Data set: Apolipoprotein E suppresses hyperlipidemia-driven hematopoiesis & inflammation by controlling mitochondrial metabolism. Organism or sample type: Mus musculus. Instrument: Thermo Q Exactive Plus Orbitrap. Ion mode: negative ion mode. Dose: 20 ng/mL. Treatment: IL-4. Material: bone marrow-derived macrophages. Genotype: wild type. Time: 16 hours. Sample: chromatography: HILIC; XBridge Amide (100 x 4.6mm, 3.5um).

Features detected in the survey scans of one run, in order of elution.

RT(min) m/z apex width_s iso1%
13.29 530.0077 6.2e4 20 -
13.32 184.9859 3.2e5 17 -
13.32 259.0227 2.6e5 39 -
13.32 134.8654 1.8e5 126 -
13.32 141.0807 1.7e5 29 -
13.32 261.0382 1.1e5 17 -
13.35 275.0885 6.9e4 12 -
13.38 140.8442 1.9e5 12 -
13.38 119.9471 8.1e4 19 -
13.38 346.8796 5.1e4 29 -
13.41 141.0115 4.3e5 29 -
13.41 98.9722 9.2e4 57 -
13.41 154.9956 9.0e4 37 -
13.41 221.0607 7.7e4 14 -
13.41 89.0219 6.5e4 42 -
13.41 201.1360 6.3e4 25 -
13.41 410.5644 5.3e4 10 -
13.44 196.0131 4.7e5 10 -
13.44 119.0308 8.1e4 66 -
13.44 217.9951 6.6e4 10 -
13.44 76.9703 5.1e4 73 -
13.46 126.9052 3.8e5 128 -
13.46 338.0670 7.7e4 10 -
13.46 295.0259 5.2e4 17 -
13.49 116.9287 8.1e5 15 -
13.49 261.0731 2.6e5 12 -
13.49 319.0442 1.2e5 12 -
13.49 135.0204 8.8e4 30 -
13.49 289.9088 5.4e4 52 -
13.49 141.0284 5.4e4 35 -
13.52 302.0650 5.5e5 17 -
13.52 141.1914 3.4e5 19 -
13.52 140.8418 2.7e5 32 -
13.52 210.9920 1.3e5 10 -
13.52 364.8901 1.1e5 22 -
13.52 155.2030 7.0e4 34 -
13.52 118.8993 6.0e4 47 -
13.52 88.9369 5.3e4 46 -
13.55 140.9551 1.8e5 20 -
13.55 190.7437 1.2e5 14 -
13.55 235.0461 1.2e5 24 -
13.55 119.1705 7.4e4 39 -
13.55 89.1122 6.8e4 34 -
13.55 228.9759 6.1e4 19 -
13.58 111.0089 1.0e6 20 4
13.58 191.0100 2.2e5 8 -
13.58 191.2951 2.0e5 12 -
13.58 173.0093 2.0e5 20 -
13.58 191.0317 9.7e4 18 -
13.58 190.9221 9.6e4 15 -
13.58 306.9611 8.7e4 19 -
13.58 231.0493 8.6e4 10 -
13.58 191.0910 7.9e4 24 -
13.58 191.0343 6.8e4 8 -
13.61 213.0020 3.7e5 17 -
13.61 274.1411 3.4e5 15 -
13.61 273.0105 3.3e5 14 17
13.61 273.0227 2.2e5 17 -
13.61 295.0052 1.7e5 15 -
13.61 184.0019 1.6e5 14 -
13.61 356.1043 1.1e5 22 -
13.61 294.9929 9.6e4 14 -
13.61 168.9997 9.3e4 15 -
13.61 303.0681 7.3e4 24 -
13.61 229.0468 7.1e4 12 -
13.61 269.0393 6.9e4 8 -
13.61 310.9791 6.9e4 15 -
13.61 288.9882 5.9e4 10 -
13.61 308.9562 5.2e4 10 -
13.61 217.0356 5.0e4 24 -
13.63 247.0574 4.6e5 12 -
13.63 135.0202 9.6e4 12 -
13.63 299.0068 9.4e4 30 -
13.66 293.1358 2.8e5 22 12
13.69 61.9883 1.3e6 34 -
13.69 78.9594 4.0e5 10 -
13.69 307.1516 1.2e5 20 -
13.69 154.9959 9.0e4 24 -
13.69 122.0248 8.9e4 8 -
13.69 190.9191 6.4e4 10 -
13.72 125.9004 1.7e5 39 -
13.72 285.0498 1.0e5 17 -
13.72 190.9480 9.1e4 22 -
13.72 141.0376 8.2e4 15 -
13.72 160.9117 7.5e4 133 -
13.72 141.0004 5.1e4 37 -
13.75 133.0525 2.7e5 336 -
13.75 135.0302 1.1e5 40 -
13.75 530.1732 5.4e4 7 -
13.77 259.0226 5.5e5 13 7
13.77 402.9959 4.3e5 17 12
13.77 324.0835 3.9e5 20 11
13.77 129.0196 3.7e5 29 -
13.77 221.0307 1.9e5 17 -
13.77 92.9281 1.7e5 54 -
13.77 122.9855 1.6e5 17 -
13.77 323.0786 1.3e5 18 -
13.77 128.0103 7.1e4 54 -
13.77 300.0392 5.7e4 18 -
13.77 507.1495 5.0e4 12 -
13.80 147.0301 9.6e5 25 7
13.80 218.0357 4.8e5 20 7
13.80 425.1468 1.1e5 13 -
13.80 133.0197 5.2e4 20 -
13.83 577.2360 6.0e4 7 -
13.86 69.0095 4.7e5 280 -
13.86 140.9542 1.6e5 27 -
13.86 304.5535 1.5e5 12 22
13.86 340.0576 1.1e5 22 -
13.86 866.3629 7.6e4 7 72
13.86 195.0513 6.3e4 35 -
13.86 416.0459 5.0e4 17 -
13.89 196.9765 8.3e5 8 5
13.89 406.0867 8.3e4 20 -
13.89 104.0354 5.3e4 56 -
13.89 218.9585 5.0e4 8 -
13.91 98.9669 6.5e5 66 -
13.91 140.9730 1.1e5 44 -
13.91 154.9958 9.7e4 27 -
13.94 125.9002 1.6e5 17 -
13.97 116.9287 8.4e5 12 -
13.97 141.0808 1.4e5 13 -
14.00 604.0717 9.3e4 12 -
14.03 289.9952 5.7e4 12 -
14.05 253.9782 5.3e4 42 -
14.08 119.0308 8.3e4 34 -
14.11 141.0117 3.1e5 39 -
14.14 61.9883 1.3e6 12 -
14.17 356.9822 5.0e4 37 -
14.20 116.9287 7.5e5 10 -
14.20 597.1737 1.7e5 12 24
14.20 298.0829 1.4e5 12 26
14.22 261.0618 3.4e5 10 16
14.22 464.0987 1.6e5 10 -
14.22 251.9809 1.2e5 44 -
14.25 310.9025 1.3e5 31 -
14.25 364.8901 1.1e5 37 -
14.25 140.9982 6.2e4 44 -
14.28 425.0815 1.3e5 12 -
14.28 94.9252 1.2e5 32 -
14.28 300.0014 8.5e4 9 -
14.31 141.0120 2.9e5 49 -
14.31 328.9595 2.1e5 36 -
14.31 289.0103 1.4e5 9 -
14.31 140.9545 1.2e5 41 -
14.34 395.5497 1.8e5 14 25
14.34 99.0064 1.4e5 111 -
14.34 330.9565 1.1e5 36 -
14.34 579.0289 1.0e5 10 -
14.34 346.8796 6.2e4 29 -
14.37 125.9003 1.4e5 46 -
14.37 402.0117 1.3e5 14 -
14.37 254.9615 7.7e4 32 -
14.40 119.0311 6.9e4 46 -
14.40 278.0008 5.0e4 41 -
14.42 140.9546 9.7e4 93 -
14.45 286.9123 9.7e5 66 -
14.45 287.9118 1.3e5 66 -
14.45 272.8834 1.1e5 62 -
14.45 187.1203 8.4e4 22 -
14.48 194.9061 1.1e6 23 -
14.48 213.0859 4.1e5 23 8
14.48 212.9287 1.7e5 66 -
14.48 283.0289 9.6e4 35 -
14.48 241.0598 7.6e4 15 -
14.48 131.2391 5.1e4 10 -
14.51 130.9575 1.3e6 293 -
14.51 263.4755 7.3e5 17 21
14.51 293.4861 6.9e5 22 30
14.51 189.0409 4.3e5 12 -
14.51 247.0462 3.6e5 8 -
14.51 295.0101 2.2e5 7 -
14.51 227.0708 2.1e5 23 -
14.51 166.0229 1.8e5 79 -
14.51 261.0618 1.4e5 12 -
14.51 135.8949 1.3e5 18 -
14.51 350.4586 1.3e5 15 -
14.51 549.9525 1.2e5 27 -
14.51 218.0067 1.1e5 27 -
14.51 141.0625 1.0e5 40 -
14.51 207.0300 9.6e4 8 -
14.51 565.9285 6.6e4 22 -
14.51 538.9557 6.6e4 15 -
14.51 329.5206 6.3e4 15 -
14.51 281.4640 5.2e4 22 -
14.51 269.1176 5.0e4 18 -
14.54 527.9709 8.6e5 23 -
14.54 252.4909 7.8e5 23 -
14.54 111.0089 3.9e5 15 -
14.54 587.9807 3.1e5 22 30
14.54 543.9446 2.8e5 23 -
14.54 163.0251 2.5e5 20 -
14.54 516.9737 2.1e5 15 44
14.54 205.0356 2.1e5 15 -
14.54 255.1078 1.5e5 22 -
14.54 535.9552 1.4e5 15 -
14.54 229.0598 1.2e5 22 -
14.54 311.9705 1.0e5 15 -
14.54 264.4742 8.1e4 18 -
14.54 321.5086 7.3e4 15 -
14.54 131.0877 6.4e4 25 -
14.54 236.9925 6.0e4 23 -
14.54 210.9394 5.5e4 59 -
14.54 278.0107 5.0e4 22 -
14.56 190.0182 3.3e5 22 -
14.56 175.0251 2.9e5 17 -
14.56 161.0094 1.4e5 15 -
14.56 191.0291 1.2e5 13 -
14.56 294.4850 1.1e5 17 -
14.56 252.9926 1.1e5 20 -
14.56 173.0091 1.0e5 12 -
14.56 609.9637 8.1e4 18 -
14.56 277.0569 7.9e4 12 -
14.56 207.0149 7.4e4 15 -
14.56 174.0410 6.1e4 13 -
14.56 625.9401 5.8e4 18 -
14.56 192.9589 5.1e4 34 -
14.56 235.0462 5.1e4 17 -
14.59 134.8949 1.0e6 18 -
14.59 78.9594 9.1e5 23 -
14.59 426.0230 8.8e5 23 13
14.59 145.0145 1.8e5 20 -
14.59 141.0122 1.7e5 43 -
14.59 442.0177 1.2e5 20 -
14.59 149.0094 1.1e5 18 -
14.59 132.0798 7.7e4 25 -
14.59 423.0306 7.0e4 22 -
14.59 546.9436 6.8e4 13 -
14.59 192.9117 5.5e4 20 -
14.59 603.9581 5.5e4 13 -
14.59 60.0198 5.3e4 17 -
14.59 528.4665 5.3e4 12 -
14.62 209.9345 6.2e5 69 -
14.62 233.0305 6.2e5 13 10
14.62 136.8918 3.3e5 18 -
14.62 211.9315 2.0e5 69 18
14.62 301.4750 1.9e5 18 -
14.62 195.9062 1.6e5 22 -
14.62 528.9748 8.7e4 27 -
14.62 524.9628 7.0e4 12 -
14.62 209.0811 6.9e4 20 -
14.62 133.0092 5.6e4 12 -
14.62 231.9788 5.0e4 18 -
14.65 556.1477 2.3e5 10 27
14.65 311.4697 2.1e5 22 -
14.65 277.5694 1.8e5 12 -
14.65 235.9538 1.3e5 32 -
14.65 154.9955 9.7e4 59 -
14.65 119.0308 7.4e4 45 -
14.65 258.1826 7.2e4 25 -
14.65 131.0777 6.8e4 25 -
14.65 544.9468 5.3e4 17 -
14.65 350.9596 5.2e4 10 -
14.65 231.0149 5.1e4 7 -
14.67 289.9088 5.8e4 22 -
14.67 271.0817 5.1e4 22 -
14.70 268.9016 1.5e5 126 -
14.73 742.0724 2.9e5 12 29
14.76 288.9093 3.6e5 66 -
14.76 318.5124 1.6e5 12 -
14.76 145.0904 1.1e5 15 -
14.76 141.0247 8.2e4 33 -
14.79 134.0475 6.2e5 43 5
14.79 346.8795 5.7e4 13 -
14.81 145.0917 1.5e5 20 -
14.81 135.0205 7.9e4 27 -
14.81 145.1453 7.7e4 22 -
14.81 141.0636 6.7e4 20 -
14.81 144.9153 6.6e4 17 -
14.81 345.5583 6.4e4 8 -
14.84 283.1334 1.3e5 20 -
14.84 293.0286 9.9e4 12 -
14.87 227.1016 9.3e5 18 10
14.87 243.0755 3.1e5 23 -
14.87 328.9596 1.7e5 17 -
14.87 146.0957 1.6e5 23 -
14.87 203.0569 1.2e5 38 -
14.87 125.9004 1.2e5 28 -
14.87 309.1046 7.7e4 17 -
14.87 313.1863 6.5e4 13 -
14.87 325.0791 5.5e4 20 -
14.90 241.0864 7.1e5 23 -
14.90 319.0641 2.1e5 15 -
14.90 145.2809 1.4e5 10 -
14.90 144.9177 5.5e4 10 -
14.90 303.0879 5.3e4 15 -
14.93 554.1253 1.0e5 8 -
14.93 588.5355 6.7e4 12 -
14.95 145.0938 1.6e5 17 -
14.95 671.0855 1.3e5 13 30
14.95 145.0323 8.9e4 23 -
14.95 147.1027 8.2e4 23 -
14.95 577.5440 5.6e4 8 -
14.95 442.1426 5.0e4 66 -
14.98 633.1304 9.8e5 12 22
14.98 174.9544 7.0e5 10 -
14.98 257.0158 4.6e5 8 -
14.98 221.0310 3.3e5 8 -
14.98 197.9941 2.2e5 10 -
14.98 175.0251 1.9e5 13 -
14.98 159.1141 1.8e5 27 -
14.98 263.0411 1.4e5 8 -
14.98 118.9988 1.3e5 12 -
14.98 569.5556 1.3e5 12 44
14.98 60.0192 1.2e5 12 -
14.98 343.0532 1.2e5 12 -
14.98 324.0425 9.7e4 10 -
14.98 380.0162 9.6e4 15 -
14.98 233.0305 8.5e4 7 -
14.98 333.0291 7.4e4 10 -
14.98 304.0615 7.2e4 8 -
14.98 76.9703 6.7e4 63 -
14.98 178.9839 6.5e4 15 -
14.98 155.9472 5.1e4 22 -
15.01 306.0670 1.2e6 10 22
15.01 112.0406 6.8e5 13 -
15.01 190.0183 5.4e5 10 -
15.01 111.0089 5.1e5 10 -
15.01 649.1039 4.4e5 12 23
15.01 67.9078 3.9e5 10 -
15.01 316.0610 2.2e5 12 28
15.01 67.9068 2.1e5 10 -
15.01 234.9758 1.8e5 13 -
15.01 88.9884 1.8e5 10 -
15.01 205.0356 1.6e5 12 -
15.01 149.0094 1.3e5 10 -
15.01 327.0511 1.3e5 10 -
15.01 173.0091 1.2e5 10 -
15.01 219.0513 7.4e4 8 -
15.01 275.0264 7.3e4 8 -
15.01 652.1072 6.3e4 7 -
15.01 60.0199 6.1e4 25 -
15.01 316.9826 5.5e4 12 -
15.01 267.0544 5.1e4 77 -
15.01 68.0194 5.0e4 8 -
15.04 140.0121 1.2e6 87 -
15.04 134.8949 7.4e5 15 -
15.04 122.0249 1.0e5 69 -
15.04 235.0461 8.0e4 7 -
15.04 580.5490 5.3e4 12 -
15.06 655.1123 1.5e5 13 -
15.06 145.0338 5.6e4 12 -
15.09 388.5419 1.5e5 10 -
15.12 158.9256 6.7e4 13 -
15.12 141.8003 5.0e4 10 -
15.15 141.0118 1.7e5 34 -
15.15 140.9716 8.4e4 112 -
15.15 140.2404 5.4e4 12 -
15.20 125.9002 1.3e5 15 -
15.20 305.0236 5.5e4 48 -
15.20 449.0518 5.1e4 7 -
15.26 141.0117 1.7e5 44 -
15.26 465.9835 6.3e4 8 -
15.29 535.0848 4.8e5 10 46
15.29 546.0760 1.3e5 8 42
15.29 397.0870 7.8e4 12 -
15.29 554.0640 5.2e4 7 -
15.32 386.0959 8.3e5 10 34
15.32 773.2038 6.2e4 8 -
15.34 307.1516 5.9e5 20 15
15.34 252.9992 1.8e5 10 -
15.34 125.9003 1.3e5 10 -
15.34 119.0311 7.1e4 57 -
15.34 526.9255 5.7e4 17 -
15.34 241.4790 5.6e4 19 -
15.34 405.0739 5.5e4 8 -
15.34 542.8993 5.2e4 19 -
15.37 402.9959 9.6e5 15 7
15.37 134.8949 9.3e5 20 -
15.37 78.9594 8.3e5 17 -
15.37 240.9773 5.4e5 14 -
15.37 504.9439 3.2e5 15 -
15.37 281.9725 2.9e5 15 29
15.37 251.9621 2.1e5 17 25
15.37 333.0834 1.6e5 10 -
15.37 520.9176 1.5e5 14 -
15.37 135.8950 1.0e5 117 -
15.40 136.8919 3.1e5 117 -
15.40 289.9613 7.4e4 15 -
15.40 306.0772 6.8e4 32 -
15.43 362.0852 4.1e5 12 33
15.43 140.8421 1.2e5 36 -
15.43 564.9540 9.1e4 15 -
15.43 154.8003 5.1e4 29 -
15.49 60.0198 6.4e4 15 -
15.51 278.0111 5.5e4 94 -
15.57 116.9287 7.9e5 86 -
15.63 125.9003 1.4e5 67 -
15.69 140.9730 5.9e4 31 -
15.71 141.0635 6.5e4 12 -
15.74 122.0249 9.0e4 34 -
15.80 116.9287 7.7e5 17 -
15.83 65.0145 1.2e6 216 -
15.83 89.0219 7.1e4 58 -
15.86 338.9895 3.1e5 41 -
15.86 141.0121 1.9e5 50 -
15.86 122.0249 8.1e4 10 -
15.89 402.0118 1.6e5 17 -
15.89 503.9598 8.1e4 14 -
15.92 481.9780 3.3e5 14 -
